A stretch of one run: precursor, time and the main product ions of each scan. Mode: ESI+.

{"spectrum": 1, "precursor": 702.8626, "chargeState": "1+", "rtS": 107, "mz": [430.9141, 362.9256, 294.9385, 226.9510, 158.9640, 90.9771], "int": [5, 18, 5, 100, 17, 7]}

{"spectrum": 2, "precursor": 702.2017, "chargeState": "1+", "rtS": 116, "mz": [674.5714, 378.0609, 330.0393, 300.0286, 216.0077, 133.0612, 53.9897], "int": [5, 33, 37, 100, 7, 5, 3]}

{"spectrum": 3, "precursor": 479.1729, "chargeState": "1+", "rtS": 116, "mz": [317.1006, 317.0659, 299.0918, 165.0544, 153.0542, 123.0441, 85.0292], "int": [42, 7, 3, 100, 2, 5, 2]}

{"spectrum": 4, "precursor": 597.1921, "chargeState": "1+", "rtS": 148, "mz": [568.4066, 543.3377, 465.1376, 442.6648, 405.0511, 337.3959, 331.3619, 303.0858, 250.7718, 195.0127, 151.0388, 69.0755], "int": [4, 4, 5, 4, 4, 7, 4, 100, 4, 4, 42, 3]}

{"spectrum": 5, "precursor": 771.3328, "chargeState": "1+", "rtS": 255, "mz": [507.1859, 345.1325, 327.1214, 317.0648, 303.0858, 265.1542, 248.1275, 193.0857, 177.0543, 165.0546, 151.0390, 123.0439, 89.1077], "int": [5, 17, 2, 8, 4, 100, 9, 60, 44, 3, 3, 2, 4]}

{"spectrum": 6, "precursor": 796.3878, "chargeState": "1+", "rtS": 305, "mz": [796.3891, 778.3748, 703.9868, 634.3357, 616.3279, 585.2888, 539.6669, 482.2893, 464.2784, 433.2367, 381.0975, 375.1072, 318.2428, 317.1013, 308.7279, 299.0905, 232.2047, 231.0649, 229.0469, 191.0706, 165.0548, 130.0865], "int": [72, 7, 3, 47, 22, 3, 2, 100, 23, 3, 5, 2, 18, 6, 2, 2, 4, 5, 3, 5, 3, 3]}

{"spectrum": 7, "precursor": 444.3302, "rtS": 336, "mz": [403.3673, 399.3079, 381.2972, 372.3248, 316.2989, 299.2558, 298.2524, 285.2570, 282.2293, 281.2249, 101.0791, 100.0759, 83.0496], "int": [100, 23, 12, 3, 9, 13, 5, 3, 6, 2, 6, 25, 7]}

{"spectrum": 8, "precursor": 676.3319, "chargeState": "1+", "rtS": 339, "mz": [514.2783, 496.2711, 478.2578, 359.7450, 347.2535, 329.2469, 318.2420, 296.2261, 274.0684, 115.0390, 81.0656, 77.0786, 76.0114, 66.9696], "int": [53, 26, 6, 5, 6, 9, 100, 4, 5, 6, 4, 5, 4, 4]}

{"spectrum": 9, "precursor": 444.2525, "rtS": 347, "mz": [444.2581, 403.3674, 399.3076, 381.2965, 317.2664, 316.2632, 300.2394, 299.2556, 295.2052, 277.1944, 187.1478, 175.1479, 135.1165, 135.0801, 122.0598, 107.0492, 105.0337, 101.0792, 100.0759, 84.0529, 83.0496], "int": [5, 100, 21, 2, 10, 3, 5, 2, 6, 2, 3, 2, 2, 3, 3, 4, 10, 6, 30, 3, 19]}

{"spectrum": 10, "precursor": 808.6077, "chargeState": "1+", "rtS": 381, "mz": [808.6068, 756.1473, 747.0459, 445.2944, 433.3812, 427.2838, 409.2719, 353.2103, 308.3316, 254.7358, 99.8671, 79.8695, 76.9894, 61.0641], "int": [100, 4, 4, 3, 3, 15, 6, 14, 2, 3, 3, 2, 2, 2]}

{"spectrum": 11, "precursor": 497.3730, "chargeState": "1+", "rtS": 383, "mz": [378.2782, 356.2576, 338.2464, 296.2368, 202.1220, 177.1634, 121.1013, 83.0496, 60.0814, 58.0658], "int": [17, 14, 3, 11, 3, 8, 3, 21, 100, 4]}

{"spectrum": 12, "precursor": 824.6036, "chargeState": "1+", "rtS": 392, "mz": [824.6028, 443.2770, 439.8241, 425.2668, 369.2059, 334.2361, 200.0489], "int": [100, 10, 7, 9, 12, 18, 6]}

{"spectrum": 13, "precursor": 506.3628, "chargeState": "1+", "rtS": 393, "mz": [344.2940, 163.0751, 131.0490, 103.0542], "int": [29, 88, 100, 3]}

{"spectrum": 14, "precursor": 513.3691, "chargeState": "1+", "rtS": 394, "mz": [513.3655, 441.3098, 410.2691, 392.2583, 337.7322, 337.6942, 337.6602, 255.8691, 233.9043, 177.0541, 135.1161, 121.9268, 83.0496, 58.0658], "int": [77, 74, 7, 9, 9, 12, 7, 6, 6, 7, 6, 5, 28, 100]}

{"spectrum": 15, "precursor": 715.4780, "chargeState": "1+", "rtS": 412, "mz": [644.4873, 451.3316, 427.2951, 397.2847, 394.8820, 375.2459, 373.2477, 343.2372, 285.2533, 197.2013, 177.0540, 147.0440, 145.9701, 113.1460, 65.9742], "int": [3, 4, 21, 26, 3, 3, 91, 100, 3, 5, 10, 9, 3, 3, 3]}

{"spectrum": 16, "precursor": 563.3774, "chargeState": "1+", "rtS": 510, "mz": [333.1778, 329.1921, 283.1505, 253.1403, 223.1299, 207.0986, 203.0015, 193.1194, 177.0882, 139.8517, 91.1081, 70.0105], "int": [4, 12, 19, 63, 49, 100, 4, 14, 95, 4, 4, 4]}

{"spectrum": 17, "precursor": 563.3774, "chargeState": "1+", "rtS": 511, "mz": [329.1928, 283.1504, 253.1413, 223.1300, 207.0987, 193.1192, 185.8419, 177.0880, 121.9397], "int": [10, 21, 56, 61, 81, 18, 7, 100, 7]}

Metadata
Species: Sarcococca ruscifolia
MS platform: Orbitrap Fusion
Setting: botanical garden, adult live plants
Material: stem
Study: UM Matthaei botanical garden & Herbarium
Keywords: Plant peptides
Repository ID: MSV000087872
